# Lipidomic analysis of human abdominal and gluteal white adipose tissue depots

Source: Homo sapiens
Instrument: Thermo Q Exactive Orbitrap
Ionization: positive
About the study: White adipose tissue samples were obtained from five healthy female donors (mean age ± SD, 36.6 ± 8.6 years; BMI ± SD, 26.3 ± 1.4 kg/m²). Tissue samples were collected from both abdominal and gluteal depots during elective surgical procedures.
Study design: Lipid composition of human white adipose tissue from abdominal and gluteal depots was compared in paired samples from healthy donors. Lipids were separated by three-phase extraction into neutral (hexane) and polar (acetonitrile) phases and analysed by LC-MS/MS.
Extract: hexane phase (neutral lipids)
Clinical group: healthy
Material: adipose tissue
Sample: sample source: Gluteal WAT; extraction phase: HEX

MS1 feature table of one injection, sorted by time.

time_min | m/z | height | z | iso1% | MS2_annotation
19.05 | 912.7634 | 1.9e6 | 1 | 68 |
19.05 | 853.6679 | 1.5e6 | 1 | 65 | C52H94KO6+
19.09 | 884.7712 | 8.2e7 | 1 | 60 |
19.09 | 811.6809 | 6.0e6 | 1 | 49 | C50H92O6 [M+Na]+
19.09 | 889.7273 | 4.0e6 | 1 | 72 |
19.09 | 904.7389 | 1.7e6 | 1 | 30 |
19.09 | 897.6826 | 1.6e6 | - | - |
19.09 | 804.7799 | 1.5e6 | - | - |
19.14 | 858.7560 | 1.4e8 | 1 | 61 | TG 51:4, C54H96O6 [M+NH4]+
19.14 | 863.7114 | 8.2e6 | 1 | 60 | C54H96O6 [M+Na]+
19.18 | 948.8018 | 8.8e7 | 1 | 66 |
19.18 | 754.6933 | 1.8e7 | 1 | 48 | TG 43:0, C46H88O6 [M+NH4]+
19.18 | 953.7557 | 4.0e6 | 1 | 57 |
19.18 | 446.2757 | 1.5e6 | - | - | C22H40NO8+
19.22 | 922.7865 | 4.0e8 | 1 | 66 | TG 56:7, C59H100O6 [M+NH4]+
19.22 | 927.7412 | 1.7e7 | 1 | 66 | C59H100O6 [M+Na]+
19.22 | 910.7858 | 7.4e6 | - | - | TG 55:6, C58H100O6 [M+NH4]+
19.22 | 934.7870 | 6.7e6 | 1 | 75 | TG 57:8, C60H100O6 [M+NH4]+
19.22 | 943.7102 | 3.3e6 | 1 | 65 |
19.22 | 920.8261 | 1.7e6 | 1 | 69 |
19.22 | 998.8159 | 1.6e6 | 1 | 63 | TG 62:11, C65H104O6 [M+NH4]+
19.27 | 919.6979 | 3.9e6 | 1 | 53 |
19.31 | 851.7104 | 5.0e7 | 1 | 58 | C53H96O6 [M+Na]+
19.31 | 575.5045 | 8.2e6 | 1 | 41 |
19.31 | 846.8241 | 7.8e6 | - | - |
19.31 | 867.6833 | 6.6e6 | 1 | 59 |
19.31 | 547.4732 | 5.6e6 | 1 | 46 | C35H63O4+
19.35 | 974.8172 | 2.6e6 | 1 | 65 | TG 60:9, C63H104O6 [M+NH4]+
19.40 | 825.6955 | 2.1e7 | 1 | 55 | C51H94O6 [M+Na]+
19.40 | 820.8212 | 7.7e6 | 1 | 61 |
19.40 | 521.4577 | 6.3e6 | 1 | 35 | C33H62O5 [M+H-H2O]+
19.40 | 820.8051 | 6.2e6 | 1 | 50 |
19.40 | 841.6675 | 2.7e6 | 1 | 45 |
19.40 | 603.5352 | 1.9e6 | 1 | 47 | C39H71O4+
19.40 | 945.7152 | 1.5e6 | - | - |
19.44 | 820.7408 | 1.1e9 | 1 | 58 | TG 48:2, C51H94O6 [M+NH4]+
19.44 | 872.6829 | 1.4e7 | - | - |
19.44 | 872.8602 | 1.1e7 | - | - |
19.44 | 872.8420 | 9.3e6 | 1 | 61 |
19.44 | 872.8851 | 4.6e6 | 1 | 63 |
